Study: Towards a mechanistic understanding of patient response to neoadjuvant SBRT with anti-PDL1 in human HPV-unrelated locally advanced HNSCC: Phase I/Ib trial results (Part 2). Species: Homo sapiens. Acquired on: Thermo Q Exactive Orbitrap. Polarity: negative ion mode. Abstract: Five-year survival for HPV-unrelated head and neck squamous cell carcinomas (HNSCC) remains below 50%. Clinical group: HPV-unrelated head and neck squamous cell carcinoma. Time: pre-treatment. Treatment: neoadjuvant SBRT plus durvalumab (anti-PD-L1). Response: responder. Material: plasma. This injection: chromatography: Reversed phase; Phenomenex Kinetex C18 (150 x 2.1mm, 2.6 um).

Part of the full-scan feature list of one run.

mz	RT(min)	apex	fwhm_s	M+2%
261.914	1.69	7.6e3	10	-
113.925	1.69	6.9e3	7	-
105.029	1.69	5.1e3	6	-
149.936	1.70	4.6e4	44	-
193.926	1.70	3.9e4	21	-
304.914	1.70	3.7e4	19	-
256.959	1.70	3.5e4	11	-
218.982	1.70	2.3e4	18	-
157.011	1.70	2.1e4	8	-
310.931	1.70	1.7e4	6	-
288.936	1.70	1.6e4	6	-
176.951	1.70	1.4e4	9	-
131.035	1.70	1.3e4	6	-
148.918	1.70	1.2e4	40	-
204.966	1.70	1.1e4	20	-
185.154	1.70	1.1e4	29	-
130.965	1.70	1.1e4	20	-
142.995	1.70	9.0e3	9	-
235.973	1.70	8.0e3	13	-
171.001	1.70	8.0e3	5	-
232.997	1.70	7.6e3	3	-
184.915	1.70	7.4e3	6	-
130.050	1.70	7.2e3	12	-
232.921	1.70	7.1e3	5	-
268.868	1.70	6.6e3	6	-
76.011	1.70	5.2e3	3	-
153.867	1.70	6.6e3	7	-
318.929	1.71	2.0e4	23	-
232.972	1.71	1.3e4	15	-
161.947	1.71	8.1e3	12	-
95.024	1.72	1.6e5	55	-
115.919	1.72	1.5e5	11	-
107.024	1.72	1.2e5	52	-
125.034	1.72	9.6e4	52	-
140.045	1.72	5.8e4	21	-
139.050	1.72	3.3e4	16	-
146.922	1.72	3.1e4	44	-
440.860	1.72	2.6e4	1	-
568.773	1.72	2.4e4	2	-
128.958	1.72	2.3e4	8	-
130.086	1.72	2.2e4	2	-
246.886	1.72	1.6e4	6	-
84.021	1.72	1.4e4	47	-
100.022	1.72	1.0e4	39	-
131.070	1.73	5.1e4	4	-
164.071	1.73	4.8e4	3	-
100.039	1.73	4.2e4	14	-
98.034	1.73	4.1e4	51	-
195.066	1.73	1.7e5	2	-
137.023	1.73	1.6e5	1	-
200.128	1.73	1.1e5	3	-
160.934	1.73	8.1e4	4	-
273.134	1.73	6.6e4	2	-
247.119	1.73	6.2e4	2	-
241.107	1.73	5.9e4	3	-
85.028	1.73	5.2e4	4	-
114.933	1.73	5.1e4	57	-
244.931	1.73	3.9e4	22	-
375.166	1.73	3.7e4	2	-
112.039	1.73	3.3e4	7	-
110.023	1.73	2.6e4	56	-
201.077	1.73	2.2e4	3	-
207.926	1.73	2.0e4	22	-
105.018	1.73	2.0e4	8	-
301.129	1.73	1.9e4	2	-
193.073	1.73	1.4e4	3	-
71.048	1.74	2.0e5	1	-
127.039	1.74	1.9e5	2	-
81.033	1.74	1.9e5	1	-
259.155	1.74	1.6e5	2	-
243.123	1.74	1.4e5	2	-
143.070	1.74	1.3e5	3	-
229.107	1.74	1.3e5	1	-
431.193	1.74	1.1e5	1	-
123.055	1.74	1.1e5	17	-
204.066	1.74	9.6e4	2	-
275.150	1.74	9.0e4	2	-
291.079	1.74	8.5e4	1	-
245.103	1.74	8.2e4	1	-
255.233	1.74	7.8e4	22	-
211.097	1.74	7.5e4	2	-
313.127	1.74	7.2e4	2	-
253.106	1.74	7.1e4	2	-
224.564	1.74	6.6e4	1	-
362.085	1.74	6.5e4	1	-
245.138	1.74	6.3e4	2	-
242.140	1.74	5.1e4	1	-
345.155	1.74	4.8e4	2	-
285.134	1.74	4.3e4	2	-
174.055	1.74	4.2e4	2	-
317.160	1.74	4.0e4	2	-
259.119	1.74	3.7e4	2	-
125.096	1.74	3.2e4	3	-
257.102	1.74	3.1e4	3	-
135.044	1.74	3.1e4	3	-
197.118	1.74	2.6e4	2	-
143.045	1.74	2.5e4	53	-
294.812	1.74	2.3e4	2	-
303.145	1.74	2.0e5	1	-
159.102	1.74	1.9e5	2	-
